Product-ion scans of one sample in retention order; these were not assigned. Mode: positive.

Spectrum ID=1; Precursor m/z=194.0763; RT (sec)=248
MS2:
106.0638 | 217
107.0480 | 999
107.0699 | 47
108.0517 | 90
119.0713 | 44
120.0798 | 678
121.0832 | 51
130.0643 | 338
131.0710 | 103
148.0753 | 165
157.0758 | 62
158.0839 | 219
END

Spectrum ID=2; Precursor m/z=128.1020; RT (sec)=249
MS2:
95.0478 | 864
102.0443 | 216
103.0540 | 999
104.0499 | 540
107.0570 | 621
120.8671 | 216
END

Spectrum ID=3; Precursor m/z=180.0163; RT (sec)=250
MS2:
107.0481 | 90
115.0532 | 71
116.0483 | 123
117.0562 | 999
118.0596 | 89
142.0635 | 43
143.0726 | 102
152.0252 | 65
END

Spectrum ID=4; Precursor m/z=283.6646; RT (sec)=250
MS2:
98.9828 | 122
102.0539 | 131
149.1063 | 82
192.0930 | 380
193.0975 | 62
193.1334 | 102
203.0861 | 127
204.0908 | 85
205.1013 | 142
220.0882 | 999
221.0922 | 181
235.1125 | 150
268.1444 | 405
269.1484 | 60
END

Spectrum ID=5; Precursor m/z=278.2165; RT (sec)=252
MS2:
100.0747 | 54
114.0905 | 999
115.0937 | 64
131.0486 | 60
131.1283 | 83
142.0860 | 499
185.1646 | 277
188.1755 | 55
192.0929 | 95
205.1006 | 48
213.1628 | 306
220.0879 | 234
230.1974 | 597
231.2001 | 72
END

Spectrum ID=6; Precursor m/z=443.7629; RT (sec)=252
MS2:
286.2059 | 136
379.2453 | 999
379.7467 | 415
380.2484 | 101
443.7670 | 124
END

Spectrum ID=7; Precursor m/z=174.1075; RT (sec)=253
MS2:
97.9894 | 53
103.0522 | 94
115.0532 | 110
117.0545 | 61
120.0814 | 70
128.1071 | 210
129.0670 | 82
132.1012 | 999
133.1052 | 95
142.0522 | 123
143.0717 | 80
157.0758 | 334
158.0797 | 65
160.0616 | 50
END

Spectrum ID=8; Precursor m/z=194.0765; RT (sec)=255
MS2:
106.0639 | 216
107.0481 | 999
108.0517 | 84
119.0718 | 45
120.0799 | 639
121.0836 | 52
148.0753 | 185
END

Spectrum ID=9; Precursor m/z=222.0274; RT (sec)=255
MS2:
103.0531 | 231
106.0641 | 66
107.0481 | 999
108.0516 | 86
117.0562 | 60
119.0719 | 85
120.0799 | 445
121.0646 | 73
121.0830 | 45
131.0483 | 190
148.0752 | 138
151.0860 | 55
162.0911 | 46
207.1490 | 48
END

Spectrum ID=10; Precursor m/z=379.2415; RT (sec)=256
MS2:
104.0523 | 85
107.0486 | 92
120.0802 | 78
127.0739 | 87
145.0856 | 999
146.0891 | 77
148.0750 | 355
150.0582 | 212
173.0811 | 162
191.0918 | 96
194.0810 | 551
205.1334 | 68
286.2050 | 51
379.2449 | 182
END

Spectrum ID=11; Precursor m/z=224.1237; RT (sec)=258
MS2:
106.0636 | 75
107.0480 | 999
108.0518 | 74
119.0723 | 91
120.0799 | 472
121.0643 | 65
121.0833 | 45
148.0750 | 158
162.0922 | 43
END

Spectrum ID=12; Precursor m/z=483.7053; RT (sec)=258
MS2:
120.0800 | 110
158.0600 | 131
160.0759 | 173
166.0861 | 84
186.0546 | 94
372.2376 | 148
372.7393 | 60
387.2422 | 64
395.6618 | 54
466.6836 | 53
469.7109 | 45
475.1961 | 999
475.6976 | 491
476.1997 | 135
END

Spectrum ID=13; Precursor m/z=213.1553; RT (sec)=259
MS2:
96.0791 | 220
98.0584 | 238
103.0533 | 211
114.0903 | 999
115.0534 | 145
118.0640 | 323
120.0800 | 194
124.1118 | 214
130.0643 | 302
138.1266 | 207
154.0729 | 178
164.0704 | 135
166.1227 | 487
211.1449 | 221
END

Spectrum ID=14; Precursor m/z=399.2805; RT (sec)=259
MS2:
114.0905 | 126
142.0853 | 172
185.1650 | 169
211.1436 | 47
213.0731 | 119
213.1603 | 248
230.1974 | 99
293.2075 | 58
326.2442 | 379
327.2482 | 72
334.7630 | 48
343.2814 | 999
344.2845 | 149
399.2840 | 263
END

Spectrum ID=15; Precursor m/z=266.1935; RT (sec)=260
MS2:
95.0587 | 69
107.0479 | 73
114.0914 | 154
123.0542 | 229
142.0972 | 59
146.0595 | 175
164.0932 | 80
165.1017 | 193
185.1646 | 76
207.1489 | 999
208.1525 | 99
230.1982 | 185
249.1712 | 87
266.1975 | 142
END

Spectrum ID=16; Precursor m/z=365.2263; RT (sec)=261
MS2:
129.1012 | 78
132.1007 | 71
134.0265 | 391
148.0755 | 101
159.0917 | 131
187.0740 | 525
188.0732 | 138
269.1728 | 91
272.1907 | 379
279.1985 | 68
284.1390 | 74
320.1065 | 152
356.7185 | 86
365.2298 | 999
END

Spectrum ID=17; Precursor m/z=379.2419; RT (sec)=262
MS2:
112.0856 | 213
127.0860 | 180
148.0749 | 329
149.0700 | 362
216.0889 | 266
229.1550 | 453
259.1081 | 361
279.1999 | 495
286.2055 | 273
348.7066 | 220
365.1703 | 299
372.2370 | 999
372.7391 | 326
379.2448 | 562
END

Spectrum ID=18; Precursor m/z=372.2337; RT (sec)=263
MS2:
112.0859 | 18
115.0859 | 17
126.1018 | 34
159.0918 | 67
188.0709 | 72
205.0972 | 33
230.1654 | 24
239.1865 | 15
256.1970 | 14
279.1980 | 325
279.6995 | 84
280.2008 | 14
342.7141 | 20
372.2378 | 999
END

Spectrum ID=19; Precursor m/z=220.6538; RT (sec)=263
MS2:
105.0684 | 135
107.0481 | 999
120.0796 | 518
126.1012 | 140
130.0643 | 225
131.0484 | 243
148.0756 | 374
159.0907 | 216
177.1385 | 251
180.0211 | 169
188.0701 | 235
188.1509 | 178
191.0856 | 323
192.0917 | 343
END

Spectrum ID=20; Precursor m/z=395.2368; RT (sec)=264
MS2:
114.0901 | 47
120.0797 | 65
126.1011 | 44
142.0857 | 62
263.2029 | 39
285.7139 | 81
286.2064 | 141
326.2463 | 35
343.2803 | 96
372.2387 | 106
372.7391 | 60
379.2450 | 71
387.2443 | 41
395.2398 | 999
END

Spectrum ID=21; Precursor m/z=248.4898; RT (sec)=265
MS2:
112.0858 | 362
115.0856 | 325
118.0643 | 124
126.1018 | 512
130.0643 | 990
132.0799 | 237
146.0593 | 352
159.0916 | 660
170.0600 | 394
188.0706 | 999
214.1517 | 272
225.1710 | 232
233.1590 | 611
242.1973 | 244
END

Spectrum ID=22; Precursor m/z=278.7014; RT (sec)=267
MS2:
112.0858 | 439
114.0909 | 379
115.0858 | 359
126.1017 | 545
130.0641 | 762
146.0596 | 387
159.0918 | 651
170.0601 | 301
179.0929 | 346
188.0706 | 999
188.1502 | 271
192.0938 | 332
220.0884 | 896
254.1609 | 304
END

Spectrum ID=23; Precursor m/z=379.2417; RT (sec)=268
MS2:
112.0859 | 25
126.1018 | 44
159.0916 | 69
188.0706 | 85
205.0970 | 34
230.1649 | 38
239.1866 | 22
253.1658 | 19
256.2131 | 25
284.2083 | 20
286.2056 | 326
286.7070 | 98
349.7213 | 21
379.2455 | 999
END

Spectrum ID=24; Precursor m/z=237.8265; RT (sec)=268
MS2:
112.0862 | 223
115.0855 | 254
126.1018 | 234
130.0645 | 653
132.0804 | 322
146.0596 | 141
158.0837 | 259
159.0918 | 999
160.0939 | 175
170.0598 | 264
188.0706 | 347
188.1510 | 160
218.1477 | 210
225.1700 | 112
END

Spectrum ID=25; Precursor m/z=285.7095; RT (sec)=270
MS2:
100.1111 | 67
114.0904 | 999
115.0931 | 72
142.0859 | 304
185.1645 | 45
213.1689 | 63
227.1771 | 43
230.1976 | 110
285.7134 | 95
END

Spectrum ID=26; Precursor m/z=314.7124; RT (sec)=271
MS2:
112.0859 | 99
115.0851 | 96
126.1016 | 156
130.0642 | 212
146.0593 | 112
159.0908 | 126
188.0708 | 534
205.0976 | 219
237.8304 | 173
238.1659 | 125
253.1670 | 162
256.2124 | 116
263.2041 | 108
314.7169 | 999
END

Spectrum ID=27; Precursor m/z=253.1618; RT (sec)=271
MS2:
112.0858 | 371
115.0856 | 309
126.1017 | 459
130.0643 | 934
132.0799 | 218
146.0593 | 357
159.0916 | 659
170.0599 | 370
188.0704 | 999
188.1505 | 408
221.1595 | 262
237.8307 | 505
238.1649 | 215
239.1865 | 150
END

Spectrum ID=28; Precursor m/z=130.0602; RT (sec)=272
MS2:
95.0483 | 119
101.0357 | 65
102.0447 | 151
103.0529 | 486
105.0434 | 391
106.0427 | 41
106.0746 | 36
117.0548 | 119
128.0495 | 122
128.1195 | 86
130.0641 | 999
END

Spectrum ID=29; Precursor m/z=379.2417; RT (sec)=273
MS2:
112.0859 | 24
126.1018 | 42
159.0917 | 67
188.0706 | 83
205.0972 | 33
230.1650 | 36
239.1865 | 22
253.1658 | 18
256.2131 | 24
284.2084 | 19
286.2057 | 325
286.7071 | 96
349.7216 | 20
379.2457 | 999
END

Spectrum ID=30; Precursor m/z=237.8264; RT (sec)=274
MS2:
112.0859 | 320
115.0852 | 172
126.1018 | 139
130.0642 | 381
132.0799 | 286
146.0593 | 301
157.1082 | 381
159.0917 | 999
160.0945 | 120
170.0597 | 189
174.1350 | 151
183.1497 | 142
188.0706 | 589
225.1704 | 171
END

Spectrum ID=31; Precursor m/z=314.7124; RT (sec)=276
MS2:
112.0857 | 139
114.0902 | 707
126.1016 | 202
130.0643 | 175
142.0859 | 264
143.1176 | 412
159.0921 | 156
188.0705 | 570
205.0972 | 178
230.1969 | 182
237.8311 | 198
253.1653 | 148
284.1989 | 115
314.7163 | 999
END

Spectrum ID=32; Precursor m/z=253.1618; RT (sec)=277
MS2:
112.0859 | 364
115.0856 | 299
126.1018 | 435
130.0643 | 921
132.0799 | 220
146.0594 | 346
159.0916 | 671
170.0601 | 374
188.0704 | 999
188.1506 | 408
221.1595 | 271
237.8307 | 526
238.1649 | 224
239.1865 | 146
END

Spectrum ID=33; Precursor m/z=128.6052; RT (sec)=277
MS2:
100.0715 | 144
101.9799 | 80
102.0462 | 273
103.0530 | 999
104.0568 | 194
105.0425 | 343
105.0732 | 114
115.0506 | 85
115.9371 | 129
117.0559 | 65
118.0565 | 60
123.0574 | 70
127.0529 | 99
END

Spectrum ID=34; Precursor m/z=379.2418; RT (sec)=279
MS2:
112.0858 | 21
126.1018 | 39
159.0917 | 59
188.0706 | 74
205.0971 | 31
230.1650 | 34
239.1867 | 19
256.2130 | 20
284.2085 | 18
286.2057 | 305
286.7071 | 90
287.2084 | 17
349.7213 | 19
379.2456 | 999
END

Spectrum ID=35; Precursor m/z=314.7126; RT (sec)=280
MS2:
114.0903 | 999
115.0935 | 70
142.0857 | 799
143.0889 | 60
150.1289 | 57
171.1492 | 53
185.1650 | 150
188.1755 | 195
196.1329 | 78
213.1599 | 335
214.1632 | 45
220.1678 | 45
301.2595 | 65
314.7159 | 54
END

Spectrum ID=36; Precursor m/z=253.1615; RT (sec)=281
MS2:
112.0859 | 339
115.0856 | 278
126.1018 | 425
130.0644 | 893
132.0799 | 211
146.0594 | 327
159.0917 | 646
170.0600 | 347
188.0705 | 999
188.1507 | 387
221.1598 | 280
237.8309 | 575
238.1653 | 243
239.1865 | 141
END

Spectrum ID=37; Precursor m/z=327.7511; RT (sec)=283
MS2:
100.0745 | 411
114.0904 | 831
142.0856 | 655
150.1289 | 152
171.1494 | 58
185.1647 | 397
187.1441 | 287
196.1332 | 265
199.1444 | 370
213.1600 | 503
214.1631 | 71
220.1677 | 202
312.2318 | 62
326.2437 | 999
END

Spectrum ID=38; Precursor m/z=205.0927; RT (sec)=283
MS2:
115.0537 | 300
117.0576 | 151
118.0640 | 999
119.0703 | 244
120.0800 | 232
127.0519 | 160
130.0643 | 638
131.0696 | 163
132.0787 | 361
142.0647 | 280
143.0714 | 325
144.0829 | 273
146.0594 | 544
149.1075 | 160
END

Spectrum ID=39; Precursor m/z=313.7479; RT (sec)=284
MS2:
114.0903 | 999
115.0936 | 66
142.0856 | 939
143.0891 | 78
150.1294 | 62
171.1491 | 63
185.1649 | 191
188.1758 | 273
196.1331 | 82
213.1598 | 458
214.1630 | 60
220.1676 | 75
301.2598 | 118
313.7521 | 110
END

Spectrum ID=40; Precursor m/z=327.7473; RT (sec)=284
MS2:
100.0745 | 437
114.0905 | 897
142.0857 | 781
143.0891 | 69
150.1291 | 164
171.1489 | 72
185.1648 | 369
187.1444 | 291
196.1332 | 265
199.1442 | 405
213.1603 | 557
214.1634 | 75
220.1676 | 231
326.2439 | 999
END

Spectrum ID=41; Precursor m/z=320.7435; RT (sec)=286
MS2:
114.0903 | 999
115.0938 | 64
131.1281 | 44
142.0858 | 717
143.0889 | 60
157.1332 | 244
185.1284 | 685
185.1647 | 54
186.1315 | 61
213.1689 | 90
230.1977 | 144
298.2122 | 361
299.2160 | 65
320.7472 | 86
END

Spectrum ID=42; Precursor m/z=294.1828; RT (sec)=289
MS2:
112.0858 | 286
130.0646 | 345
146.0597 | 241
157.1081 | 124
159.0917 | 489
185.1035 | 276
188.0706 | 942
205.0973 | 264
225.1710 | 316
253.1659 | 999
254.1690 | 131
270.1926 | 379
271.1837 | 229
288.2035 | 146
END

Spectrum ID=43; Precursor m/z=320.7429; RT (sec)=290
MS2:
114.0903 | 999
115.0933 | 72
131.1282 | 50
142.0857 | 759
143.0894 | 57
157.1332 | 260
185.1286 | 683
185.1648 | 60
186.1322 | 68
213.1688 | 111
230.1977 | 144
298.2127 | 390
299.2165 | 73
320.7477 | 139
END

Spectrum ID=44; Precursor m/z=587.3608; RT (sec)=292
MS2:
99.0426 | 313
111.0431 | 309
131.0697 | 159
133.0854 | 857
155.0701 | 381
177.1118 | 230
205.0979 | 109
253.1660 | 257
261.1323 | 114
270.1916 | 180
334.7608 | 116
379.2445 | 192
401.2858 | 116
587.3659 | 999
END

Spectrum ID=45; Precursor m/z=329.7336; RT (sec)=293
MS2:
100.0746 | 45
114.0904 | 999
131.1283 | 46
142.0857 | 790
185.1648 | 351
213.1607 | 418
230.1976 | 163
326.2455 | 375
END

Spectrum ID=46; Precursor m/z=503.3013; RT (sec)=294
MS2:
114.0903 | 359
120.0794 | 159
142.0848 | 354
159.0932 | 159
168.0824 | 163
185.1650 | 510
213.1615 | 305
326.2437 | 368
334.7635 | 999
335.2636 | 363
343.2798 | 870
379.2472 | 412
379.7473 | 168
456.3669 | 351
END

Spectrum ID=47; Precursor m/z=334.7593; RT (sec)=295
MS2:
100.0746 | 44
114.0904 | 999
115.0937 | 65
131.1284 | 48
142.0857 | 795
143.0891 | 62
185.1649 | 373
186.1680 | 43
213.1607 | 427
214.1640 | 56
230.1976 | 156
326.2454 | 371
327.2485 | 73
334.7631 | 110
END

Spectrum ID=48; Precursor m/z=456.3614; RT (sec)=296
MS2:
99.0902 | 128
114.0909 | 824
115.0919 | 112
128.1055 | 238
141.1129 | 94
142.0855 | 831
185.1652 | 122
213.1617 | 158
326.2454 | 182
334.7636 | 218
343.2820 | 504
409.2917 | 175
427.3014 | 283
456.3648 | 999
END

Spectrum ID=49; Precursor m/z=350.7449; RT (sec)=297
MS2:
114.0904 | 999
118.0676 | 286
131.1284 | 61
142.0857 | 885
143.0890 | 78
185.1649 | 441
213.1600 | 417
214.1636 | 61
245.1401 | 117
262.1699 | 166
326.2444 | 344
327.2483 | 59
343.2815 | 300
350.7486 | 158
END

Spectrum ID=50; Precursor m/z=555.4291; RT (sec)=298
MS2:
114.0902 | 490
131.0487 | 141
142.0860 | 555
211.1433 | 143
213.1597 | 292
326.2410 | 348
334.7637 | 222
343.2841 | 176
350.7491 | 189
375.2542 | 124
379.2426 | 264
379.7472 | 280
456.3700 | 127
555.4349 | 999
END

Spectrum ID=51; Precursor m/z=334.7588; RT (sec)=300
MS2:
100.0746 | 48
114.0904 | 999
115.0937 | 61
131.1285 | 48
142.0858 | 830
143.0892 | 64
185.1649 | 406
186.1682 | 46
213.1607 | 479
214.1640 | 63
230.1977 | 174
326.2453 | 428
327.2484 | 83
334.7629 | 156
END

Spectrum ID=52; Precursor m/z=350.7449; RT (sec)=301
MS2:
114.0905 | 999
115.0940 | 57
118.0674 | 242
131.1281 | 56
142.0857 | 813
185.1649 | 417
213.1599 | 442
214.1632 | 59
245.1406 | 117
262.1699 | 158
326.2445 | 356
327.2480 | 59
343.2818 | 199
350.7485 | 136
END

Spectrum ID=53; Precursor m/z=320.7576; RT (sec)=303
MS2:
100.1109 | 284
114.0904 | 999
128.1062 | 79
142.0856 | 829
157.0919 | 146
159.0917 | 134
185.1645 | 141
188.0714 | 77
188.1761 | 139
202.1910 | 94
213.1600 | 205
227.1759 | 185
247.8227 | 85
320.7596 | 107
END

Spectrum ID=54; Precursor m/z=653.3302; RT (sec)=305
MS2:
120.0799 | 48
125.0709 | 71
155.0705 | 77
255.1337 | 87
259.1082 | 84
292.2032 | 95
326.2081 | 50
365.1714 | 83
379.2466 | 206
379.7468 | 143
385.2456 | 133
464.2715 | 56
464.7675 | 49
653.3349 | 999
END

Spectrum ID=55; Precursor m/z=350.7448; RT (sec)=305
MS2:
114.0904 | 446
118.0675 | 999
119.0705 | 52
120.0634 | 43
142.0858 | 403
185.1650 | 92
213.1617 | 140
217.1369 | 310
230.1974 | 98
245.1321 | 117
326.2473 | 91
343.2815 | 609
344.2845 | 103
350.7490 | 168
END

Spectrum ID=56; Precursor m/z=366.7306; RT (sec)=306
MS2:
114.0904 | 323
118.0676 | 999
119.0703 | 44
120.0636 | 42
142.0858 | 294
185.1648 | 73
213.1601 | 93
217.1370 | 277
245.1352 | 116
262.1695 | 78
326.2443 | 45
343.2817 | 48
358.2180 | 121
366.7349 | 120
END

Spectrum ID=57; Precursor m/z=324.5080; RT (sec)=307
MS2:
100.1108 | 817
114.0904 | 774
142.0855 | 999
159.0919 | 277
185.1284 | 254
185.1646 | 165
188.0705 | 246
213.1603 | 311
227.1758 | 267
247.8216 | 190
286.2057 | 193
309.8490 | 234
320.7596 | 314
321.2614 | 210
END

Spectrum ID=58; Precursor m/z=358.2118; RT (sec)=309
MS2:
100.1109 | 191
104.0516 | 45
114.0904 | 999
115.0937 | 67
118.0679 | 60
124.0864 | 85
128.1060 | 59
142.0856 | 364
199.1803 | 52
227.1759 | 53
262.1692 | 54
286.2043 | 43
340.2604 | 43
END

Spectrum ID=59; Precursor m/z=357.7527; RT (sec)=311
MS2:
100.1108 | 795
114.0905 | 999
118.0674 | 296
128.1063 | 176
132.0833 | 327
142.0859 | 847
185.1652 | 146
199.1806 | 299
213.1612 | 228
227.1756 | 302
262.1687 | 150
340.2597 | 270
343.2824 | 304
357.7569 | 275
END

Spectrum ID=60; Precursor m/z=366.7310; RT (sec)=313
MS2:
114.0900 | 408
118.0676 | 999
120.0636 | 60
142.0853 | 324
174.0593 | 63
185.1648 | 81
213.1615 | 160
217.1369 | 282
230.1976 | 65
245.1346 | 110
326.2450 | 99
343.2819 | 136
358.2183 | 106
366.7357 | 131
END

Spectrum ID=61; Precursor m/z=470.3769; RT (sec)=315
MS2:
114.0902 | 999
131.0488 | 904
142.0865 | 614
188.0702 | 469
196.1335 | 370
213.1600 | 362
214.0909 | 341
286.2039 | 416
308.1593 | 345
326.2423 | 370
360.1911 | 385
379.2448 | 565
463.7580 | 344
470.3810 | 435
END

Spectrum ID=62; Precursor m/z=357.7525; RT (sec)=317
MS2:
100.1108 | 786
114.0903 | 803
118.0675 | 999
128.1064 | 97
142.0856 | 682
185.1648 | 127
199.1804 | 196
213.1618 | 129
227.1754 | 233
230.1971 | 93
231.1525 | 116
340.2600 | 223
343.2816 | 476
357.7566 | 233
END

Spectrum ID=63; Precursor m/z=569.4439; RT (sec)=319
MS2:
104.0513 | 522
114.0908 | 247
159.0916 | 241
185.1652 | 453
188.0714 | 322
199.1066 | 273
203.1405 | 275
209.0917 | 261
213.1594 | 371
270.1833 | 499
326.2422 | 245
369.2502 | 465
379.2444 | 355
393.2603 | 999
END

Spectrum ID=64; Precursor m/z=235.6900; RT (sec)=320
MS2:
101.0691 | 248
117.0698 | 61
120.0425 | 85
132.0783 | 62
137.0227 | 999
151.1241 | 116
158.0836 | 93
159.0931 | 87
164.0706 | 60
166.0125 | 94
192.0658 | 322
193.1350 | 90
220.0902 | 70
221.1280 | 102
END

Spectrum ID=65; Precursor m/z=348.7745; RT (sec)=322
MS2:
100.1110 | 999
101.1141 | 80
114.0904 | 437
118.0674 | 53
128.1065 | 203
142.0856 | 381
156.1015 | 133
199.1805 | 138
227.1758 | 175
230.1977 | 74
340.2604 | 99
343.2816 | 319
344.2850 | 54
348.7786 | 111
END

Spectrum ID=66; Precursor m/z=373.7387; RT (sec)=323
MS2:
100.1110 | 534
114.0907 | 588
118.0676 | 999
133.0853 | 392
142.0856 | 563
144.0767 | 229
166.0899 | 138
177.1119 | 184
185.1289 | 166
217.1370 | 144
298.2127 | 247
343.2816 | 149
372.2310 | 122
373.7425 | 137
END

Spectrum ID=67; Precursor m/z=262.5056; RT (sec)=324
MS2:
112.0861 | 193
115.0853 | 129
126.1017 | 150
130.0645 | 403
132.0799 | 175
159.0917 | 607
160.0941 | 78
170.0604 | 191
188.1501 | 143
216.1019 | 302
221.1597 | 206
237.8308 | 999
238.1649 | 422
256.2142 | 82
END

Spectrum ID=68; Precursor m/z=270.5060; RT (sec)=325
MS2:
128.1047 | 436
130.0647 | 999
131.0671 | 359
137.0234 | 322
146.0582 | 342
157.0639 | 726
174.0908 | 330
185.1070 | 396
188.0704 | 571
196.0941 | 342
197.1277 | 359
213.1034 | 339
255.1117 | 816
256.1323 | 375
END

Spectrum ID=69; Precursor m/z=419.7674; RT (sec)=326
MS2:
133.0857 | 999
142.0865 | 410
149.0229 | 573
188.0693 | 345
213.1603 | 368
230.1143 | 318
326.2433 | 610
328.2175 | 386
378.2379 | 385
379.2450 | 828
384.2964 | 436
405.2601 | 348
411.2601 | 469
415.2242 | 393
END

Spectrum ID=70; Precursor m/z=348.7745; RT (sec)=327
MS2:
100.1109 | 999
114.0903 | 693
128.1062 | 194
142.0856 | 515
156.1016 | 135
199.1808 | 166
213.1961 | 71
227.1761 | 218
230.1974 | 98
241.1911 | 93
340.2607 | 176
343.2815 | 498
344.2839 | 87
348.7787 | 182
END

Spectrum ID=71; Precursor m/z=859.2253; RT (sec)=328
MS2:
136.0611 | 761
348.0705 | 999
349.0731 | 110
540.0352 | 74
859.2295 | 46
END

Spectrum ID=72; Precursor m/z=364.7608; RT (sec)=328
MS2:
100.1108 | 999
101.1145 | 73
114.0906 | 328
118.0677 | 257
128.1063 | 129
132.0830 | 99
142.0856 | 274
156.1018 | 111
199.1813 | 73
227.1763 | 94
343.2816 | 106
354.2742 | 66
357.2966 | 139
364.7645 | 122
END

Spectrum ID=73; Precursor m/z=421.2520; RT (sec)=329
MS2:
122.0258 | 86
134.0263 | 128
159.0917 | 51
188.0702 | 59
205.0977 | 28
242.1187 | 27
270.1146 | 42
288.1256 | 119
328.2161 | 177
328.7174 | 69
329.2186 | 27
330.2144 | 59
419.2257 | 46
421.2560 | 999
END

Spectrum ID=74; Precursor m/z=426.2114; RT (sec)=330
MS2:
96.0431 | 180
111.0429 | 140
122.0639 | 195
126.0543 | 339
133.0855 | 479
136.0610 | 999
144.0654 | 465
330.2137 | 204
348.0706 | 699
422.2594 | 220
422.7615 | 150
423.2542 | 734
423.7548 | 500
426.2153 | 285
END

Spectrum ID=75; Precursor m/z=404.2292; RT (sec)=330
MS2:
114.0904 | 426
133.0855 | 999
142.0854 | 610
144.0763 | 956
159.0918 | 395
166.0891 | 579
177.1114 | 354
188.0706 | 456
188.1028 | 366
213.1600 | 440
315.2071 | 512
326.2442 | 402
392.2352 | 774
392.7403 | 390
END

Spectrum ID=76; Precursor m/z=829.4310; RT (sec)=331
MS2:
97.0260 | 118
133.0841 | 185
136.0607 | 386
348.0705 | 222
379.2453 | 164
400.7534 | 127
408.2505 | 155
408.7513 | 164
443.7660 | 699
444.2706 | 208
444.7704 | 143
497.0868 | 176
498.1051 | 136
829.4349 | 999
END

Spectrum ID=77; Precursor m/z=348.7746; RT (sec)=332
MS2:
100.1108 | 999
101.1142 | 67
114.0905 | 406
128.1063 | 121
142.0855 | 339
156.1017 | 92
185.1647 | 75
199.1805 | 117
213.1606 | 75
227.1769 | 150
244.2131 | 65
340.2607 | 177
343.2816 | 159
348.7785 | 122
END

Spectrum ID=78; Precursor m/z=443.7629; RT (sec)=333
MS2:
159.0919 | 38
188.0707 | 44
205.0974 | 28
285.1795 | 30
285.6884 | 25
294.1852 | 49
350.7272 | 128
351.2278 | 46
378.7300 | 149
379.2387 | 50
379.7422 | 22
441.7509 | 31
442.2595 | 44
443.7670 | 999
END

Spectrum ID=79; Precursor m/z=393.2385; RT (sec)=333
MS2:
112.0855 | 19
115.0856 | 18
159.0919 | 64
188.0708 | 81
199.1188 | 19
205.0971 | 37
235.1575 | 15
244.1624 | 42
284.2082 | 31
300.2032 | 310
300.7044 | 94
301.2068 | 15
329.2294 | 23
393.2430 | 999
END

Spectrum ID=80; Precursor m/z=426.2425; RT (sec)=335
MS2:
133.0855 | 751
144.0765 | 464
159.0920 | 262
166.0904 | 470
176.1069 | 279
177.1121 | 365
188.0706 | 235
188.1032 | 320
193.1337 | 999
336.2138 | 601
379.2461 | 599
379.7465 | 235
404.2539 | 579
404.7556 | 262
END

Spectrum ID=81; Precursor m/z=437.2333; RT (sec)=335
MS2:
159.0908 | 324
188.0704 | 379
311.2142 | 305
378.7306 | 999
379.2429 | 416
398.2528 | 727
398.7535 | 354
404.2530 | 954
404.7568 | 502
426.2483 | 504
427.2546 | 321
433.1963 | 433
433.2555 | 341
435.2540 | 819
END

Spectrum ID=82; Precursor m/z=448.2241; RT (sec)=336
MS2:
99.0430 | 243
100.0508 | 131
111.0429 | 226
122.0643 | 275
133.0852 | 999
144.0776 | 205
155.0694 | 161
166.0907 | 185
177.1122 | 258
219.1217 | 121
379.2447 | 301
379.7465 | 249
444.2683 | 235
448.2300 | 404
END

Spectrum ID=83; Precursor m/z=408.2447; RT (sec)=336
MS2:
102.0663 | 492
111.0429 | 89
124.0800 | 369
133.0852 | 999
134.0886 | 83
135.1006 | 99
146.0934 | 141
149.0700 | 105
155.0989 | 271
167.0822 | 105
177.1118 | 316
245.1390 | 188
277.1177 | 87
408.2475 | 241
END

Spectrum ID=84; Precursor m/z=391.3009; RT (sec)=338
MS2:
100.1109 | 139
114.0905 | 469
142.0858 | 491
185.1649 | 480
199.1810 | 95
213.1609 | 568
227.1753 | 172
285.2287 | 124
300.2032 | 229
326.2442 | 999
327.2477 | 171
343.2814 | 244
378.7299 | 159
391.3051 | 317
END

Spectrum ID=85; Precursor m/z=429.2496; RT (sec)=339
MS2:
102.0662 | 374
124.0798 | 316
133.0851 | 999
134.0886 | 57
146.0930 | 130
155.0982 | 251
177.1122 | 345
188.0707 | 57
199.1255 | 92
221.1382 | 90
326.2443 | 75
336.2147 | 104
379.2449 | 101
429.2545 | 587
END

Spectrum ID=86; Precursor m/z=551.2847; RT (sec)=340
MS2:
134.0274 | 265
148.0752 | 603
150.0900 | 303
160.0438 | 748
266.0846 | 999
283.1105 | 859
371.7224 | 800
372.2246 | 251
379.2452 | 463
396.1949 | 256
406.2551 | 270
406.7504 | 259
421.2560 | 250
551.2885 | 789
END

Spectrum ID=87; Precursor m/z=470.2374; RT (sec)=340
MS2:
111.0432 | 243
133.0849 | 999
144.0772 | 252
155.0696 | 178
173.0812 | 167
177.1122 | 356
215.1171 | 213
217.1067 | 170
233.1281 | 469
234.1321 | 141
263.1511 | 140
379.2461 | 192
379.7462 | 176
470.2411 | 999
END

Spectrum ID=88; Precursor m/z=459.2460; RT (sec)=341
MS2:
133.0852 | 189
159.0917 | 173
188.0702 | 177
286.2047 | 175
308.1603 | 276
326.2434 | 207
379.2455 | 999
379.7461 | 418
392.2522 | 419
392.7542 | 225
436.7513 | 151
456.3658 | 166
456.7625 | 154
457.2711 | 190
END

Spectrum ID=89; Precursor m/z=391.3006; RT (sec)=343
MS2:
114.0903 | 837
142.0857 | 999
185.1649 | 456
213.1601 | 528
227.1758 | 88
230.1972 | 81
255.1704 | 100
285.2288 | 101
326.2442 | 780
327.2476 | 132
340.2601 | 98
343.2818 | 305
378.7299 | 151
391.3054 | 239
END

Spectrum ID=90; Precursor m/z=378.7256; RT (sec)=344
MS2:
115.0860 | 33
142.0862 | 30
159.0917 | 84
170.0925 | 40
188.0707 | 109
195.1497 | 29
205.0971 | 37
220.1427 | 82
229.1478 | 271
233.1639 | 37
285.6898 | 401
286.1929 | 114
300.2031 | 49
378.7297 | 999
END

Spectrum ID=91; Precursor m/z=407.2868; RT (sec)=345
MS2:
114.0903 | 718
118.0674 | 922
142.0856 | 999
185.1651 | 432
213.1605 | 503
217.1370 | 242
245.1321 | 142
301.2147 | 190
326.2443 | 411
343.2813 | 266
358.2168 | 363
386.2346 | 161
400.2237 | 183
407.2914 | 309
END

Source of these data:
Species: Photorhabdus or Xenorhabdus
MS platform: impact
Preparation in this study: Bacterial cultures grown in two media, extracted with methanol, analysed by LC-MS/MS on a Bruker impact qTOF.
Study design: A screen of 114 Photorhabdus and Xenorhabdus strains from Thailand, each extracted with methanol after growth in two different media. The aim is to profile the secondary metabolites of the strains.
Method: Bruker impact qTOF LC-MS/MS
Material: bacterial culture extract
Extract: methanol
Title: PhotoXeno Thai screen
